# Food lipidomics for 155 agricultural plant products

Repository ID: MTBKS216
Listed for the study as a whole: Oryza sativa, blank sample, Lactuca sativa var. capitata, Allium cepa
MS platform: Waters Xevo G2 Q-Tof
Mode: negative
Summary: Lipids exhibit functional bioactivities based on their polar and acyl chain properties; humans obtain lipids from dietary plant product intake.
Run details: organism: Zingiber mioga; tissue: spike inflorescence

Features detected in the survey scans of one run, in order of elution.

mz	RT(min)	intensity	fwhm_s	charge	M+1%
1028.7444	5.68	3.8e2	4	-	-
833.6107	5.68	3.1e2	3	-	-
875.6469	5.69	5.8e2	3	1	56
746.5854	5.69	5.5e2	4	-	-
1058.7719	5.69	3.0e2	5	-	-
698.4784	5.70	5.9e2	3	-	-
1538.2114	5.70	2.8e2	3	1	104
144.8806	5.71	7.5e2	2	-	-
799.5555	5.71	6.2e2	5	-	-
831.6353	5.71	5.8e2	2	1	69
324.7102	5.71	5.1e2	3	-	-
101.9369	5.71	2.9e2	3	-	-
766.6512	5.71	6.8e2	4	-	-
797.6192	5.71	4.7e2	3	-	-
901.6727	5.72	6.6e2	5	-	-
1201.8249	5.72	3.3e2	2	-	-
745.5801	5.72	1.0e3	4	-	-
1056.7722	5.72	7.5e2	5	-	-
826.5560	5.72	4.6e2	5	-	-
601.5196	5.73	1.1e3	4	-	-
1071.7455	5.73	6.7e2	5	1	74
602.5136	5.73	6.3e2	3	-	-
693.4538	5.73	5.6e2	1	-	-
978.7299	5.73	4.6e2	2	-	-
322.7177	5.73	4.4e2	6	-	-
191.0142	5.73	3.6e2	3	-	-
1022.7176	5.73	2.7e2	4	-	-
977.7427	5.73	1.0e3	6	-	-
1052.7512	5.73	1.0e3	3	-	-
922.6922	5.73	6.9e2	5	-	-
142.8837	5.73	4.4e2	9	-	-
1247.8309	5.73	3.7e2	3	-	-
1050.5542	5.74	3.0e2	4	-	-
968.6588	5.75	9.2e2	4	-	-
697.4803	5.75	8.8e2	7	-	-
984.7033	5.75	6.9e2	4	-	-
1068.7540	5.75	4.6e2	5	-	-
968.6790	5.76	1.1e3	5	1	71
1051.7555	5.76	6.6e2	4	-	-
1004.7505	5.76	3.4e2	3	-	-
